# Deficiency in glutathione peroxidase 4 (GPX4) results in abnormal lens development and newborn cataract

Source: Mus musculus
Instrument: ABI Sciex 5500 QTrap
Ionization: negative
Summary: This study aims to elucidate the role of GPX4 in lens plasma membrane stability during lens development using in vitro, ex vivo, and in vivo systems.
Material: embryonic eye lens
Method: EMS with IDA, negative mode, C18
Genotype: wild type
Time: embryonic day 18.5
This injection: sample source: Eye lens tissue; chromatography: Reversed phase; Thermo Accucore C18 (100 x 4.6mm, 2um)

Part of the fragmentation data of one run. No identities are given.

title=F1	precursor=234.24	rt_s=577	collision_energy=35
m/z RA
130.10 5
131.07 3
163.80 4
185.57 98
189.29 16
193.54 14
205.60 53
206.22 16
213.46 15
214.20 18
215.28 76
216.26 10
234.23 100

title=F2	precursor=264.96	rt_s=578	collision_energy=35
m/z RA
109.51 28
110.28 26
112.19 17
123.00 14
129.01 13
130.41 12
160.62 15
178.31 30
180.31 26
184.38 14
196.52 14
200.49 25
204.55 24
216.25 52
216.82 13
220.44 23
224.46 29
244.41 100

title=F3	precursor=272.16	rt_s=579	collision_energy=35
m/z RA
116.51 13
123.26 16
135.38 15
155.41 13
169.36 20
181.22 13
183.31 43
187.12 12
187.66 24
201.55 64
211.54 46
223.30 17
225.51 50
226.89 38
231.37 74
251.39 100
256.33 17
272.52 17

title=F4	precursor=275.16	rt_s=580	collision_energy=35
m/z RA
120.37 12
142.66 9
146.37 6
162.43 8
168.33 12
170.40 30
186.14 6
190.43 35
194.43 7
207.99 14
214.29 13
226.32 8
230.39 24
232.27 47
234.46 16
235.13 7
254.33 100
256.40 8

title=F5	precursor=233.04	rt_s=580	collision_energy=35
m/z RA
116.38 8
166.38 13
173.04 12
184.82 8
186.55 48
189.00 7
192.46 13
196.11 2
204.13 14
204.57 10
212.22 3
214.23 100

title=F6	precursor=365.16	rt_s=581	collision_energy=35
m/z RA
200.38 8
204.35 7
216.12 7
220.32 22
260.39 19
266.22 7
280.44 8
282.45 7
284.43 19
292.28 13
298.27 11
300.50 15
304.37 49
316.44 9
324.41 32
344.48 100
346.40 9
365.37 12

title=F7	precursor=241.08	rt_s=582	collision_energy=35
m/z RA
116.37 43
130.36 7
132.36 100
136.23 8
154.46 20
156.30 30
157.00 8
172.38 10
176.41 16
182.51 7
192.48 9
193.20 15
196.50 39
197.33 9
200.38 31
220.46 62
222.50 7
222.96 4

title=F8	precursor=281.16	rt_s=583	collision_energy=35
m/z RA
110.40 18
132.45 16
152.30 19
154.49 12
176.33 43
180.29 11
184.37 12
192.27 9
196.40 69
212.10 18
216.29 35
220.26 59
232.11 21
234.28 17
240.41 96
252.30 13
260.30 100
281.06 19

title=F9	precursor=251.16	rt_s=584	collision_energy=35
m/z RA
112.14 2
146.42 7
162.17 15
166.30 19
178.43 34
182.42 31
183.29 10
186.37 23
188.02 3
190.40 15
202.38 30
204.48 13
206.52 11
210.40 41
211.40 8
222.34 49
230.38 100
232.84 12

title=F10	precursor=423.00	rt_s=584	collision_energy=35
m/z RA
204.54 11
254.46 10
278.32 43
294.44 14
298.35 100
314.28 11
316.45 19
318.44 34
320.43 11
322.31 37
334.33 11
338.54 36
339.92 22
342.38 65
354.50 12
362.41 44
382.39 53
402.43 83

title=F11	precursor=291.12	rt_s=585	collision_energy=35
m/z RA
112.28 14
138.47 15
146.16 20
158.33 15
166.55 67
182.43 26
186.36 100
202.20 15
204.33 26
206.33 25
222.28 17
224.35 23
226.42 17
230.21 35
246.60 16
250.44 29
269.79 17
270.48 39

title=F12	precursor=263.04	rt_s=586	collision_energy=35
m/z RA
132.22 8
138.43 6
156.19 15
158.45 14
174.49 5
176.16 8
178.39 11
194.28 16
196.33 5
198.47 6
200.29 6
202.32 22
214.61 8
218.50 20
222.25 54
234.34 9
242.43 100
244.55 8
